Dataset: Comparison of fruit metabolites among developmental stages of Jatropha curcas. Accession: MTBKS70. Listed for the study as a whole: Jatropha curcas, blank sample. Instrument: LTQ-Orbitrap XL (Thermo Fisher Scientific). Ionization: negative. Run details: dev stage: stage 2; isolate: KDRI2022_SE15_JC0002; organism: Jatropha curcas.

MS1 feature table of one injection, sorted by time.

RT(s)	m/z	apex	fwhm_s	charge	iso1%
1022	815.056	3.3e5	44	1	32
1022	243.050	2.2e5	9	-	-
1022	489.196	1.9e5	7	-	-
1025	1011.253	9.1e5	10	1	54
1025	671.092	9.1e5	10	1	28
1025	1049.274	8.9e5	7	1	62
1025	903.254	7.4e5	7	1	48
1025	650.207	7.3e5	8	1	34
1025	287.055	5.0e5	9	1	15
1025	514.119	3.9e5	9	1	20
1025	137.024	2.3e5	10	-	-
1025	541.118	1.2e5	10	-	-
1025	1251.192	1.2e5	7	-	-
1027	244.082	3.5e5	10	-	-
1027	1195.296	3.3e5	10	1	59
1027	847.285	1.7e5	7	-	-
1027	378.140	1.5e5	8	-	-
1027	796.229	1.2e5	7	-	-
1027	819.109	1.0e5	12	1	52
1029	633.121	5.0e5	14	1	35
1029	946.253	4.9e5	14	1	46
1029	817.113	2.0e5	14	-	-
1029	993.306	1.9e5	7	-	-
1029	597.129	1.7e5	10	-	-
1029	373.113	1.6e5	8	-	-
1029	660.140	1.2e5	12	-	-
1029	639.053	1.1e5	12	2	63
1029	744.263	1.1e5	8	-	-
1029	341.087	9.9e4	14	-	-
1030	279.098	2.8e5	7	-	-
1030	633.071	1.8e5	10	-	-
1032	949.186	4.1e5	10	1	45
1032	329.087	1.9e5	8	-	-
1032	293.113	1.7e5	7	-	-
1032	283.081	1.2e5	25	-	-
1034	299.076	1.6e5	7	-	-
1034	405.175	1.6e5	7	-	-
1034	837.098	1.6e5	10	-	-
1036	343.030	6.2e5	10	1	19
1036	611.160	3.7e5	12	1	28
1036	229.155	2.7e5	8	-	-
1036	474.244	2.2e5	8	1	24
1036	443.191	1.4e5	8	-	-
1037	643.186	3.0e5	12	1	34
1037	1081.227	2.7e5	8	1	50
1037	1283.144	1.2e5	8	1	68
1037	581.044	1.1e5	12	-	-
1037	1165.082	1.0e5	15	1	57
1037	551.064	1.0e5	10	-	-
1037	483.101	1.0e5	8	-	-
1039	546.072	5.0e5	10	1	22
1039	271.045	1.8e5	8	-	-
1039	313.056	1.8e5	10	-	-
1039	573.072	1.8e5	10	1	28
1039	529.082	1.6e5	10	-	-
1039	617.098	1.5e5	10	-	-
1039	1097.472	1.4e5	7	-	-
1039	1085.201	1.1e5	7	1	41
1039	767.166	1.1e5	8	-	-
1040	619.129	5.4e5	19	1	35
1040	331.066	2.6e5	13	1	18
1040	683.145	1.6e5	13	-	-
1040	686.155	1.1e5	8	-	-
1042	769.145	6.9e5	8	1	36
1042	586.051	2.5e5	8	2	41
1042	637.139	2.4e5	15	1	32
1042	601.118	2.3e5	17	-	-
1044	1313.119	5.2e5	25	1	67
1044	634.169	2.0e5	10	1	33
1044	225.065	1.5e5	23	-	-
1044	541.053	1.3e5	7	2	52
1045	659.181	3.1e5	9	1	22
1045	559.223	1.6e5	7	-	-
1045	378.076	1.3e5	9	-	-
1047	627.566	8.9e5	19	2	59
1047	656.056	6.6e5	15	2	67
1047	987.093	4.2e5	10	1	37
1047	649.154	3.0e5	10	2	63
1047	613.175	2.1e5	9	-	-
1047	209.045	1.9e5	7	-	-
1047	926.241	1.7e5	9	1	64
1047	678.196	1.5e5	9	1	33
1049	706.576	3.0e5	9	2	54
1049	403.123	2.9e5	9	-	-
1049	469.061	1.6e5	26	-	-
1049	575.029	1.2e5	16	1	40
1051	327.108	2.2e5	9	-	-
1051	373.113	1.9e5	7	-	-
1051	737.550	1.1e5	9	2	87
1051	645.554	1.0e5	14	-	-
1053	627.155	8.9e5	12	1	24
1053	628.569	2.0e5	19	-	-
1053	728.268	1.5e5	9	1	45
1053	797.140	1.4e5	11	-	-
1053	319.096	1.3e5	7	-	-
1053	337.113	1.1e5	14	-	-
1054	675.191	5.9e5	11	1	36
1054	769.196	5.7e5	7	1	36
1054	621.071	3.8e5	11	1	28
1054	1072.300	1.6e5	7	-	-
